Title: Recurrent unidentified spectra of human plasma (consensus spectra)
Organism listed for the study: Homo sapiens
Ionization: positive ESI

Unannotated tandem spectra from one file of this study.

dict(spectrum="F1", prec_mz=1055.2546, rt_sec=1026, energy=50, data=[
    (84.045, 100),
    (217.082, 50),
    (189.087, 46),
    (201.087, 45),
    (86.097, 42),
    (101.071, 34),
    (200.103, 30),
    (72.081, 30),
    (126.055, 23),
    (102.055, 23),
    (84.081, 22),
    (129.066, 20),
    (60.045, 19),
    (83.061, 18)
])

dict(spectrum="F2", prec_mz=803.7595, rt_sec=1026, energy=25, data=[
    (244.129, 100),
    (226.119, 97),
    (413.266, 92),
    (325.187, 70),
    (173.128, 50),
    (297.192, 44),
    (143.081, 31),
    (382.208, 22),
    (201.123, 22),
    (72.081, 20),
    (115.087, 20),
    (199.108, 17),
    (74.060, 16),
    (469.241, 16)
])

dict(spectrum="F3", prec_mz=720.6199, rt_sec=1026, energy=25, data=[
    (166.053, 100),
    (277.085, 40),
    (201.087, 19),
    (173.092, 18),
    (295.096, 17),
    (102.055, 12),
    (213.087, 12),
    (259.075, 10),
    (86.096, 9),
    (74.024, 8),
    (70.065, 8),
    (75.026, 7),
    (183.149, 7),
    (56.049, 6)
])

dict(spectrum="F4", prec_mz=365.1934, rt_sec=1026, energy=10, data=[
    (365.193, 100),
    (318.926, 2),
    (342.921, 2),
    (360.931, 2),
    (343.037, 1),
    (300.915, 1),
    (282.905, 1),
    (234.927, 1)
])

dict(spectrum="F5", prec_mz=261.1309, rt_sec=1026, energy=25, data=[
    (261.131, 100),
    (237.908, 3),
    (255.919, 1)
])

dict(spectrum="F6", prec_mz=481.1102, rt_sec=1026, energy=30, data=[
    (70.065, 100),
    (86.097, 77),
    (173.092, 47),
    (102.055, 28),
    (201.087, 28),
    (84.045, 22),
    (84.081, 20),
    (446.701, 18),
    (155.081, 14),
    (324.666, 13),
    (129.102, 12),
    (159.077, 12),
    (246.156, 11),
    (171.113, 9)
])

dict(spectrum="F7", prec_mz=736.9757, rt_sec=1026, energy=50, data=[
    (129.100, 100),
    (110.069, 72),
    (84.078, 68),
    (70.062, 41),
    (120.078, 37),
    (136.073, 32),
    (86.094, 20),
    (155.079, 9),
    (255.143, 9),
    (352.160, 8),
    (225.096, 8),
    (226.153, 7),
    (84.042, 7),
    (299.137, 6)
])

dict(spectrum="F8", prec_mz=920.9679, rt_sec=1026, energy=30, data=[
    (110.067, 100),
    (129.098, 80),
    (352.159, 80),
    (226.152, 35),
    (707.340, 30),
    (84.077, 26),
    (334.148, 24),
    (707.841, 22),
    (439.191, 21),
    (136.072, 20),
    (225.095, 19),
    (187.104, 17),
    (516.247, 15),
    (819.914, 14)
])

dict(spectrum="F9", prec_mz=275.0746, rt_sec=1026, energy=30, data=[
    (211.076, 100),
    (210.951, 52),
    (196.112, 48),
    (228.961, 46),
    (110.034, 44),
    (84.960, 35),
    (226.893, 33),
    (275.075, 31),
    (105.070, 16),
    (117.998, 14),
    (188.021, 14),
    (99.987, 12),
    (123.042, 11),
    (102.970, 10)
])

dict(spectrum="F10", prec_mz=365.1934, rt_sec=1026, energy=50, data=[
    (317.172, 100),
    (255.135, 85),
    (303.156, 23),
    (56.965, 14),
    (84.960, 11),
    (318.176, 11),
    (365.193, 9),
    (207.099, 8),
    (256.139, 8),
    (245.070, 8),
    (224.939, 7),
    (227.059, 6),
    (240.910, 6),
    (206.928, 5)
])

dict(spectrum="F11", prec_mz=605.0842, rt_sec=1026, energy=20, data=[
    (201.087, 100),
    (173.092, 75),
    (605.084, 68),
    (229.155, 24),
    (155.082, 12),
    (86.097, 11),
    (314.171, 8),
    (202.091, 8),
    (102.055, 6),
    (600.831, 5),
    (174.096, 5),
    (555.064, 4)
])

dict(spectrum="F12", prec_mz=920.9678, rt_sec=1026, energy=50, data=[
    (110.068, 100),
    (129.099, 98),
    (84.077, 58),
    (70.062, 31),
    (136.072, 28),
    (120.077, 27),
    (86.093, 15),
    (352.159, 10),
    (225.095, 9),
    (226.152, 8),
    (255.142, 8),
    (155.078, 7),
    (334.149, 7),
    (187.105, 6)
])

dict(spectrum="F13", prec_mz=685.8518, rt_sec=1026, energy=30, data=[
    (70.065, 100),
    (263.139, 76),
    (155.081, 40),
    (110.071, 34),
    (254.149, 20),
    (86.096, 18),
    (72.080, 16),
    (310.139, 13),
    (171.076, 10),
    (86.060, 10),
    (264.142, 9),
    (127.086, 9),
    (480.209, 7),
    (213.087, 4)
])

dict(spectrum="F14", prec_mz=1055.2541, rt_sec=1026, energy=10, data=[
    (1055.255, 100),
    (218.114, 23),
    (346.172, 9),
    (417.210, 9),
    (217.082, 6),
    (200.103, 4),
    (201.087, 3),
    (1033.741, 2),
    (1051.498, 2),
    (329.145, 2),
    (1052.003, 2)
])

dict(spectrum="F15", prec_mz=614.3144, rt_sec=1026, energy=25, data=[
    (120.080, 100),
    (129.101, 89),
    (614.314, 88),
    (611.479, 72),
    (611.647, 71),
    (611.813, 56),
    (359.203, 52),
    (86.095, 49),
    (578.966, 49),
    (578.799, 46),
    (187.107, 42),
    (226.154, 41),
    (471.897, 40),
    (472.231, 37)
])

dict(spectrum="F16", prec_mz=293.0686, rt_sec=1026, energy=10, data=[
    (293.069, 100),
    (287.985, 3),
    (194.096, 1),
    (269.068, 1),
    (268.065, 1),
    (264.062, 1),
    (229.074, 1)
])

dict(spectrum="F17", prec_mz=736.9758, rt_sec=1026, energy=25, data=[
    (736.976, 100),
    (129.100, 68),
    (694.357, 49),
    (733.774, 48),
    (694.557, 46),
    (733.574, 43),
    (733.974, 32),
    (694.758, 31),
    (352.160, 26),
    (734.175, 22),
    (187.105, 20),
    (694.157, 19),
    (110.069, 18),
    (120.078, 17)
])

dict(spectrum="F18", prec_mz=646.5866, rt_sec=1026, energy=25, data=[
    (129.102, 100),
    (316.150, 60),
    (120.081, 47),
    (187.108, 44),
    (110.071, 34),
    (352.161, 31),
    (226.155, 26),
    (646.586, 25),
    (593.313, 22),
    (86.096, 21),
    (593.564, 20),
    (593.062, 17),
    (227.102, 14),
    (84.081, 14)
])

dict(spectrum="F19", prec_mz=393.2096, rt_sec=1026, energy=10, data=[
    (393.209, 100),
    (329.011, 21),
    (311.000, 7),
    (330.008, 4),
    (257.980, 2),
    (347.022, 2),
    (324.893, 1),
    (329.931, 1),
    (311.994, 1),
    (352.013, 1)
])

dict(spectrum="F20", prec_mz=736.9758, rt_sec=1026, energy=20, data=[
    (736.976, 100),
    (733.574, 12),
    (733.774, 11),
    (733.975, 9),
    (694.556, 8),
    (694.357, 7),
    (734.175, 6),
    (733.374, 5),
    (694.156, 4),
    (694.758, 4),
    (734.375, 3),
    (714.171, 3),
    (352.159, 2),
    (129.099, 2)
])

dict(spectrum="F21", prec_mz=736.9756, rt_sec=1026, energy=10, data=[
    (737.376, 100),
    (737.176, 94),
    (736.975, 44),
    (736.775, 1)
])

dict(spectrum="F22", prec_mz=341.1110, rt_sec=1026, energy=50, data=[
    (176.938, 100),
    (204.933, 48),
    (194.948, 40),
    (158.927, 35),
    (84.959, 32),
    (56.963, 31),
    (202.953, 30),
    (222.943, 26),
    (57.069, 20),
    (204.888, 18),
    (80.947, 14),
    (220.883, 14),
    (151.038, 13),
    (186.922, 13)
])

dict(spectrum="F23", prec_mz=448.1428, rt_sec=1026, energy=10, data=[
    (448.142, 100)
])

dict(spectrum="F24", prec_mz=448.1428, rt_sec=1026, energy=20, data=[
    (448.142, 100),
    (120.081, 32),
    (375.110, 6),
    (439.137, 4),
    (391.130, 3),
    (121.084, 3),
    (88.039, 2),
    (440.131, 2),
    (166.086, 1),
    (396.114, 1),
    (317.095, 1)
])

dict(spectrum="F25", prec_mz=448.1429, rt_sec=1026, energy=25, data=[
    (120.081, 100),
    (448.142, 54),
    (375.110, 14),
    (88.039, 8),
    (121.084, 7),
    (317.095, 7),
    (391.131, 6),
    (439.138, 5)
])

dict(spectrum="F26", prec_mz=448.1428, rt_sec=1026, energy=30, data=[
    (120.081, 100),
    (317.095, 10),
    (88.039, 9),
    (121.084, 7),
    (375.110, 5),
    (448.142, 5)
])

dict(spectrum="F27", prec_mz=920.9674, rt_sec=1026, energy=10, data=[
    (921.218, 100),
    (920.968, 46)
])

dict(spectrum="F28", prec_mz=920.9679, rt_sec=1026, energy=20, data=[
    (920.968, 100),
    (352.159, 10),
    (916.964, 8),
    (916.715, 7),
    (917.214, 6),
    (867.694, 6),
    (439.191, 5),
    (867.947, 5),
    (516.247, 4),
    (916.465, 3),
    (867.445, 3),
    (868.197, 2),
    (516.749, 2),
    (353.162, 2)
])

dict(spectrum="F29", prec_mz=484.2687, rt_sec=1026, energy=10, data=[
    (484.269, 100),
    (452.651, 62),
    (70.065, 51),
    (452.451, 43),
    (452.852, 39),
    (86.097, 38),
    (453.053, 18),
    (201.087, 15),
    (173.092, 10),
    (458.451, 9),
    (229.154, 9),
    (458.049, 9),
    (458.249, 7),
    (453.252, 7)
])

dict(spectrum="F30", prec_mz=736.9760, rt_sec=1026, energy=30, data=[
    (129.100, 100),
    (110.069, 30),
    (120.078, 25),
    (707.340, 21),
    (84.078, 21),
    (226.153, 18),
    (352.160, 18),
    (707.843, 17),
    (187.105, 16),
    (86.094, 14),
    (136.073, 11),
    (70.062, 8),
    (130.103, 6),
    (708.343, 6)
])

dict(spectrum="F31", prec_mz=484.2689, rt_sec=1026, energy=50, data=[
    (70.065, 100),
    (86.097, 71),
    (84.045, 38),
    (84.081, 38),
    (110.071, 36),
    (102.055, 33),
    (173.092, 20),
    (129.102, 17),
    (101.071, 10),
    (155.082, 9),
    (201.087, 7),
    (197.129, 7),
    (215.139, 6),
    (131.118, 6)
])

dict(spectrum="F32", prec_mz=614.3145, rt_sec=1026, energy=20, data=[
    (614.314, 100),
    (611.479, 25),
    (611.646, 22),
    (611.813, 20),
    (611.980, 12),
    (578.798, 11),
    (578.965, 10),
    (611.313, 10),
    (604.509, 8),
    (579.133, 7),
    (612.146, 7),
    (604.310, 6),
    (604.710, 6),
    (578.632, 6)
])

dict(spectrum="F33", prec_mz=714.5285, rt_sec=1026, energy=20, data=[
    (714.528, 100),
    (263.139, 54),
    (186.123, 21),
    (577.274, 14),
    (110.071, 13),
    (70.065, 10),
    (72.080, 8),
    (264.142, 8),
    (351.177, 7),
    (577.776, 7),
    (712.024, 6),
    (711.690, 4),
    (421.701, 4),
    (711.858, 3)
])

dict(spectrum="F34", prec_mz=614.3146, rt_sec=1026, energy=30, data=[
    (129.100, 100),
    (120.079, 66),
    (110.069, 35),
    (86.094, 34),
    (226.154, 31),
    (136.074, 27),
    (84.079, 25),
    (70.063, 23),
    (187.106, 22),
    (359.203, 21),
    (84.042, 17),
    (101.069, 16),
    (352.161, 15),
    (74.058, 15)
])

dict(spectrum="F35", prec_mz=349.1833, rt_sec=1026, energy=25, data=[
    (349.183, 100)
])

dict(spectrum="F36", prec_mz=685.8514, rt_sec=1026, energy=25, data=[
    (263.139, 100),
    (70.065, 79),
    (155.081, 42),
    (254.150, 34),
    (110.071, 25),
    (86.096, 18),
    (72.081, 17),
    (264.142, 12),
    (498.285, 11),
    (480.208, 9),
    (544.919, 9),
    (545.254, 9),
    (310.139, 9),
    (127.086, 8)
])

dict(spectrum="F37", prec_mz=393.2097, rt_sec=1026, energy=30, data=[
    (393.210, 100),
    (224.023, 15),
    (247.039, 5),
    (287.985, 5),
    (206.012, 4),
    (265.049, 4),
    (229.028, 3),
    (376.108, 3),
    (329.012, 2),
    (242.033, 2),
    (322.253, 2),
    (257.980, 2),
    (194.018, 2),
    (80.948, 2)
])

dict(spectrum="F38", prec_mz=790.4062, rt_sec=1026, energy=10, data=[
    (790.404, 100),
    (178.226, 1)
])

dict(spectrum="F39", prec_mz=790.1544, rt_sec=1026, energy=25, data=[
    (790.155, 100),
    (263.139, 73),
    (577.275, 41),
    (70.065, 27),
    (577.777, 24),
    (527.741, 23),
    (528.243, 14),
    (264.143, 14),
    (110.071, 12),
    (763.933, 9),
    (72.081, 9),
    (421.700, 8),
    (763.434, 8),
    (578.278, 7)
])

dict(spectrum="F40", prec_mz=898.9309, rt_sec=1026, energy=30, data=[
    (86.092, 100),
    (136.072, 59),
    (251.099, 22),
    (656.820, 20),
    (129.098, 19),
    (229.115, 17),
    (249.156, 16),
    (665.826, 15),
    (304.147, 14),
    (657.321, 14),
    (191.062, 13),
    (223.104, 13),
    (243.130, 10),
    (666.328, 9)
])

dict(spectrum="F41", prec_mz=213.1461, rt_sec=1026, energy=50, data=[
    (90.903, 100),
    (84.959, 60),
    (56.964, 51),
    (90.947, 32),
    (72.937, 28),
    (132.044, 25),
    (149.940, 24),
    (131.974, 21),
    (108.913, 21),
    (102.970, 19),
    (149.985, 14),
    (108.958, 14),
    (126.924, 14),
    (88.952, 13)
])

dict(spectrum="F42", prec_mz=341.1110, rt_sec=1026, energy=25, data=[
    (276.955, 100),
    (323.100, 93),
    (341.111, 48),
    (294.965, 37),
    (279.110, 34),
    (204.933, 33),
    (80.948, 27),
    (258.944, 22),
    (222.944, 14),
    (186.922, 11),
    (248.959, 9),
    (103.039, 8),
    (276.873, 8),
    (324.104, 7)
])

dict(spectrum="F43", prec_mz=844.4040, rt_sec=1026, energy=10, data=[
    (844.406, 100),
    (217.082, 85),
    (218.114, 49),
    (189.087, 26),
    (417.209, 20),
    (826.995, 18),
    (346.172, 17),
    (200.103, 13),
    (288.120, 12),
    (827.196, 11),
    (841.206, 11),
    (841.402, 10),
    (218.086, 9),
    (827.396, 9)
])

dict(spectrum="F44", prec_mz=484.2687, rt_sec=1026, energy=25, data=[
    (70.065, 100),
    (86.097, 61),
    (173.092, 50),
    (201.087, 39),
    (229.155, 14),
    (102.055, 14),
    (155.082, 13),
    (171.113, 8),
    (84.081, 7),
    (153.102, 6),
    (84.045, 6),
    (242.150, 6),
    (129.102, 4),
    (71.069, 4)
])

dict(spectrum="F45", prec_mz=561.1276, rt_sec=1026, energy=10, data=[
    (561.128, 100),
    (201.087, 5),
    (173.092, 3),
    (558.792, 1)
])

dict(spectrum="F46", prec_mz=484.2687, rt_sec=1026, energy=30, data=[
    (70.065, 100),
    (86.097, 63),
    (173.092, 48),
    (201.087, 26),
    (102.055, 19),
    (229.155, 17),
    (155.081, 14),
    (84.081, 12),
    (84.045, 11),
    (153.102, 9),
    (171.113, 7),
    (129.102, 7),
    (131.118, 6),
    (242.150, 6)
])

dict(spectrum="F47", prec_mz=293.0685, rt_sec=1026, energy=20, data=[
    (293.068, 100),
    (268.065, 92),
    (194.096, 79),
    (224.023, 76),
    (250.054, 68),
    (206.012, 59),
    (287.985, 47),
    (56.965, 44),
    (229.074, 40),
    (137.046, 35),
    (270.022, 35),
    (269.974, 30),
    (269.068, 26),
    (275.201, 24)
])

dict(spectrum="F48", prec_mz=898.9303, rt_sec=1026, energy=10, data=[
    (898.930, 100),
    (889.932, 1)
])

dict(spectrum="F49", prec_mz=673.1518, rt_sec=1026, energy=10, data=[
    (673.352, 100),
    (673.552, 94),
    (673.152, 60)
])

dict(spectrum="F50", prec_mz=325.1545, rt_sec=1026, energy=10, data=[
    (325.154, 100),
    (284.294, 3),
    (257.980, 3),
    (302.985, 3),
    (320.996, 2),
    (284.850, 2),
    (260.933, 2),
    (302.901, 2),
    (302.948, 2),
    (278.987, 2),
    (301.900, 1),
    (283.908, 1),
    (285.062, 1),
    (279.918, 1)
])

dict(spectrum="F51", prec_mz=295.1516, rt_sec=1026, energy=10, data=[
    (295.151, 100),
    (181.083, 4),
    (254.949, 3),
    (123.041, 3),
    (271.999, 3),
    (272.960, 2),
    (137.057, 2),
    (290.010, 1),
    (277.216, 1),
    (249.909, 1),
    (271.961, 1),
    (231.898, 1),
    (195.099, 1),
    (230.990, 1)
])

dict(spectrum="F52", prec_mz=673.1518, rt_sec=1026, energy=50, data=[
    (86.096, 100),
    (110.071, 70),
    (70.065, 69),
    (84.044, 57),
    (102.055, 54),
    (84.080, 52),
    (129.102, 51),
    (173.092, 40),
    (101.071, 22),
    (201.087, 19),
    (155.081, 16),
    (183.149, 14),
    (131.117, 13),
    (240.134, 13)
])

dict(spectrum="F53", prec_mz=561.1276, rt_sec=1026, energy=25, data=[
    (173.092, 100),
    (201.087, 61),
    (86.096, 56),
    (102.054, 32),
    (155.081, 27),
    (129.102, 17),
    (324.666, 17),
    (242.150, 14),
    (391.861, 14),
    (131.117, 11),
    (84.044, 11),
    (215.139, 8),
    (392.195, 8),
    (225.123, 7)
])

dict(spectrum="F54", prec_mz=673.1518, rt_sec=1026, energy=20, data=[
    (673.152, 100),
    (201.086, 13),
    (173.091, 9),
    (324.665, 5),
    (86.095, 2),
    (633.537, 2),
    (669.949, 2),
    (633.336, 2),
    (670.148, 2),
    (314.170, 1),
    (325.167, 1),
    (633.136, 1),
    (389.187, 1),
    (129.101, 1)
])

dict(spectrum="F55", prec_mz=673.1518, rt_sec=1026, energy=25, data=[
    (201.086, 100),
    (173.091, 89),
    (673.151, 65),
    (86.096, 34),
    (324.665, 24),
    (129.102, 16),
    (155.081, 16),
    (633.336, 13),
    (102.054, 12),
    (242.149, 10),
    (314.171, 10),
    (633.536, 10),
    (391.860, 9),
    (587.288, 9)
])

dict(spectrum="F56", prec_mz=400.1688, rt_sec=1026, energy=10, data=[
    (400.169, 100),
    (356.143, 2),
    (352.202, 2),
    (359.034, 1),
    (173.128, 1),
    (332.948, 1),
    (227.063, 1),
    (376.090, 1)
])

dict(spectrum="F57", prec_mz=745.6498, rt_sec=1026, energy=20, data=[
    (745.649, 100),
    (239.113, 14),
    (352.197, 6),
    (423.235, 3),
    (741.894, 3),
    (741.644, 2),
    (741.395, 2),
    (195.087, 1),
    (222.087, 1),
    (742.145, 1),
    (240.117, 1)
])

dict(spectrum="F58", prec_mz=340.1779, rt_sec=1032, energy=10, data=[
    (340.178, 100),
    (276.954, 2),
    (298.877, 1),
    (323.101, 1),
    (294.965, 1)
])

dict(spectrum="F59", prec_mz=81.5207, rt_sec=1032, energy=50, data=[
    (56.965, 100),
    (54.034, 10),
    (67.042, 10),
    (53.039, 9),
    (63.942, 8)
])

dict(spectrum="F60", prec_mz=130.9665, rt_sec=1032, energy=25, data=[
    (97.010, 100),
    (88.023, 44),
    (88.005, 30),
    (71.929, 27),
    (125.961, 22),
    (89.940, 19),
    (97.028, 18),
    (115.964, 17),
    (107.951, 17),
    (111.020, 13),
    (72.937, 12),
    (56.965, 12),
    (60.045, 11),
    (87.004, 11)
])

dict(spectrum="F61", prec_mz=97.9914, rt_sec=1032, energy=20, data=[
    (56.965, 100),
    (55.935, 13),
    (72.937, 7),
    (70.065, 4)
])

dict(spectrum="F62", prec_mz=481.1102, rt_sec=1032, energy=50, data=[
    (70.065, 100),
    (84.045, 61),
    (86.097, 60),
    (102.055, 41),
    (84.081, 39),
    (110.071, 30),
    (129.102, 16),
    (173.092, 16),
    (141.066, 13),
    (159.077, 11),
    (101.071, 9),
    (56.050, 9),
    (167.082, 8),
    (112.087, 7)
])

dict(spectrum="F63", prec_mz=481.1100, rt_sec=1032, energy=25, data=[
    (70.065, 100),
    (86.097, 69),
    (173.092, 53),
    (201.087, 37),
    (102.055, 21),
    (446.701, 15),
    (155.081, 14),
    (324.666, 13),
    (84.045, 12),
    (389.187, 11),
    (84.081, 10),
    (246.156, 9),
    (129.102, 8),
    (159.077, 7)
])

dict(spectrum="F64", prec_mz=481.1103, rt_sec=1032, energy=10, data=[
    (481.111, 100),
    (452.651, 32),
    (452.451, 28),
    (70.065, 26),
    (452.852, 21),
    (86.097, 19),
    (201.087, 11),
    (173.092, 7),
    (453.053, 7),
    (458.050, 4),
    (458.250, 4),
    (478.967, 4),
    (475.270, 4),
    (478.824, 3)
])

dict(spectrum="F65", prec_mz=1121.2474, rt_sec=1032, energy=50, data=[
    (110.072, 100),
    (86.097, 99),
    (70.065, 91),
    (84.081, 59),
    (84.045, 58),
    (129.102, 52),
    (173.092, 45),
    (201.087, 45),
    (102.055, 34),
    (101.071, 31),
    (115.087, 23),
    (183.149, 21),
    (240.134, 19),
    (112.087, 18)
])

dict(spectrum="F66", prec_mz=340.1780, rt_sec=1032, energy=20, data=[
    (340.178, 100),
    (276.954, 2),
    (323.100, 2),
    (294.965, 1)
])

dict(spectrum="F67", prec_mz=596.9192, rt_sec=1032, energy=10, data=[
    (597.119, 100),
    (597.319, 82),
    (596.918, 72),
    (596.720, 5)
])

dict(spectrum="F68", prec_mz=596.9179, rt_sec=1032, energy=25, data=[
    (239.114, 100),
    (195.088, 29),
    (352.198, 24),
    (222.087, 18),
    (596.918, 17),
    (167.093, 13),
    (240.118, 11),
    (211.119, 11),
    (166.061, 8),
    (423.235, 7),
    (147.077, 7),
    (90.055, 6),
    (110.072, 6),
    (86.097, 6)
])

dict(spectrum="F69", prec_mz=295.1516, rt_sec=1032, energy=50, data=[
    (84.959, 100),
    (56.965, 96),
    (74.931, 81),
    (203.938, 34),
    (55.934, 31),
    (102.970, 28),
    (134.012, 18),
    (120.981, 17),
    (226.954, 17),
    (169.933, 12),
    (81.070, 12),
    (135.007, 12),
    (55.054, 12),
    (204.956, 12)
])

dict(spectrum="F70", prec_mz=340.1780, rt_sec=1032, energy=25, data=[
    (340.178, 100),
    (276.954, 4),
    (294.965, 2),
    (323.100, 2),
    (258.944, 1),
    (89.059, 1),
    (80.947, 1),
    (298.274, 1),
    (279.111, 1)
])

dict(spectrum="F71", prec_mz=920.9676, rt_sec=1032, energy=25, data=[
    (920.968, 100),
    (352.160, 67),
    (110.070, 35),
    (867.693, 28),
    (916.716, 26),
    (867.945, 26),
    (916.965, 26),
    (439.193, 23),
    (917.215, 18),
    (868.195, 18),
    (516.248, 18),
    (129.101, 17),
    (867.443, 15),
    (707.339, 13)
])

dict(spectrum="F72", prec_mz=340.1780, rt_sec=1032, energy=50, data=[
    (204.933, 100),
    (222.943, 63),
    (176.938, 55),
    (202.954, 50),
    (84.959, 36),
    (220.964, 26),
    (69.069, 25),
    (194.948, 25),
    (158.927, 24),
    (186.922, 23),
    (280.263, 22),
    (81.069, 19),
    (95.085, 18),
    (83.085, 17)
])

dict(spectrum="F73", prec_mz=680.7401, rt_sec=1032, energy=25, data=[
    (680.741, 100),
    (201.086, 51),
    (173.091, 46),
    (324.665, 41),
    (86.095, 19),
    (677.538, 19),
    (391.860, 15),
    (677.338, 15),
    (677.739, 13),
    (325.167, 13),
    (389.187, 11),
    (587.288, 10),
    (155.081, 9),
    (246.155, 9)
])

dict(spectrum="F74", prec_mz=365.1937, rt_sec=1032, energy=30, data=[
    (365.193, 100),
    (317.172, 42),
    (303.156, 13),
    (335.183, 7),
    (318.176, 5),
    (224.939, 2),
    (245.070, 2),
    (263.080, 2),
    (255.135, 2),
    (206.929, 2),
    (304.160, 1),
    (80.948, 1)
])

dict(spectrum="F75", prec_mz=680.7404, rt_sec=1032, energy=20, data=[
    (680.741, 100),
    (324.665, 11),
    (201.086, 8),
    (677.538, 6),
    (678.140, 5),
    (677.942, 5),
    (173.092, 5),
    (677.338, 5),
    (677.740, 4),
    (325.166, 2),
    (86.095, 2),
    (246.156, 1),
    (156.075, 1),
    (391.860, 1)
])

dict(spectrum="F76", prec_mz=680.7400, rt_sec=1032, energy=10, data=[
    (680.741, 100),
    (677.941, 4)
])

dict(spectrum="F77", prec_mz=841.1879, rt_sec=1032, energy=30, data=[
    (201.087, 100),
    (86.097, 64),
    (246.156, 62),
    (173.092, 60),
    (324.666, 38),
    (110.071, 34),
    (242.150, 27),
    (314.171, 18),
    (389.187, 18),
    (267.109, 16),
    (129.102, 16),
    (101.071, 15),
    (102.055, 11),
    (841.188, 11)
])

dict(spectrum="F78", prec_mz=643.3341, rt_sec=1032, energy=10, data=[
    (643.334, 100),
    (539.587, 15),
    (539.921, 13),
    (477.789, 10),
    (540.255, 6),
    (478.290, 5),
    (540.590, 2),
    (639.082, 1),
    (213.157, 1),
    (478.792, 1),
    (639.581, 1),
    (554.827, 1),
    (577.275, 1)
])

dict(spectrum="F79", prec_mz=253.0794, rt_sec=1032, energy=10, data=[
    (253.079, 100)
])

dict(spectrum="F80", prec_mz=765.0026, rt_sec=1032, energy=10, data=[
    (765.403, 100),
    (765.203, 94),
    (765.003, 43)
])

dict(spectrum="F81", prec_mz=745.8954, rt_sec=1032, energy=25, data=[
    (745.895, 100),
    (239.114, 53),
    (352.198, 22),
    (423.235, 12),
    (741.642, 8),
    (195.088, 8),
    (741.892, 7),
    (222.087, 6),
    (240.118, 5),
    (741.393, 5),
    (211.119, 4),
    (353.201, 4),
    (699.724, 4),
    (167.093, 3)
])

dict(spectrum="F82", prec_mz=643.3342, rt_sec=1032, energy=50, data=[
    (70.062, 100),
    (110.069, 37),
    (86.094, 31),
    (72.078, 23),
    (263.137, 12),
    (127.084, 12),
    (155.079, 11),
    (185.163, 8),
    (213.085, 8),
    (310.138, 6),
    (71.066, 4),
    (350.144, 3),
    (492.220, 3)
])

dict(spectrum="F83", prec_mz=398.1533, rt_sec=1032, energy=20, data=[
    (398.153, 100),
    (253.079, 35),
    (375.086, 12),
    (357.076, 11),
    (353.127, 4),
    (254.083, 3),
    (279.095, 3),
    (172.097, 3),
    (339.065, 3),
    (335.116, 3),
    (271.154, 2),
    (376.090, 1),
    (330.927, 1),
    (358.079, 1)
])

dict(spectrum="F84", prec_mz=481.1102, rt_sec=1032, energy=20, data=[
    (70.065, 100),
    (86.097, 55),
    (173.092, 48),
    (201.087, 41),
    (102.055, 12),
    (389.187, 11),
    (155.081, 10),
    (324.666, 10),
    (446.701, 8),
    (453.709, 6),
    (84.045, 6),
    (246.156, 5),
    (71.069, 4),
    (391.861, 4)
])

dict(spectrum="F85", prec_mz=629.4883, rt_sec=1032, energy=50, data=[
    (70.065, 100),
    (110.071, 44),
    (101.071, 22),
    (72.080, 10),
    (86.096, 10),
    (263.139, 7),
    (115.086, 7),
    (155.081, 7),
    (129.066, 6),
    (127.086, 5),
    (213.087, 5),
    (310.139, 4),
    (71.068, 4),
    (83.060, 4)
])

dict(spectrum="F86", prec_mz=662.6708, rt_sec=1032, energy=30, data=[
    (70.065, 100),
    (263.139, 84),
    (110.071, 75),
    (155.081, 25),
    (72.080, 25),
    (183.076, 14),
    (101.071, 14),
    (264.142, 12),
    (84.044, 11),
    (310.139, 10),
    (86.096, 7),
    (311.134, 7),
    (172.108, 7),
    (283.140, 7)
])

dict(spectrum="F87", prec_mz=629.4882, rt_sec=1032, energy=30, data=[
    (70.065, 100),
    (263.139, 76),
    (101.071, 73),
    (110.071, 53),
    (129.066, 30),
    (72.080, 16),
    (264.142, 11),
    (213.087, 9),
    (155.081, 9),
    (86.096, 9),
    (310.139, 7),
    (127.086, 6),
    (115.086, 5),
    (421.700, 5)
])

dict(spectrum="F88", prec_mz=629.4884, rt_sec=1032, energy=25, data=[
    (101.071, 100),
    (263.139, 82),
    (70.065, 72),
    (129.066, 44),
    (110.071, 29),
    (264.142, 12),
    (155.081, 10),
    (72.080, 10),
    (86.096, 7),
    (213.087, 7),
    (127.086, 6),
    (421.701, 6),
    (577.276, 6),
    (264.268, 5)
])

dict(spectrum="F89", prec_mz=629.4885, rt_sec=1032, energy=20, data=[
    (101.071, 100),
    (129.066, 56),
    (70.065, 40),
    (263.139, 36),
    (155.081, 13),
    (200.103, 7),
    (488.230, 7),
    (127.086, 6),
    (577.275, 6),
    (264.142, 5),
    (86.096, 5),
    (110.071, 5),
    (488.565, 4),
    (539.922, 4)
])

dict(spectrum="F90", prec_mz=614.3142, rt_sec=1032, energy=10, data=[
    (614.314, 100),
    (611.810, 2)
])

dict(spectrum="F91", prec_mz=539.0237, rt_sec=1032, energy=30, data=[
    (136.075, 100),
    (86.096, 78),
    (232.140, 67),
    (347.167, 65),
    (173.128, 55),
    (460.251, 25),
    (201.123, 22),
    (223.107, 11),
    (70.065, 11),
    (102.055, 11),
    (60.044, 10),
    (348.170, 8),
    (137.079, 8),
    (175.119, 7)
])
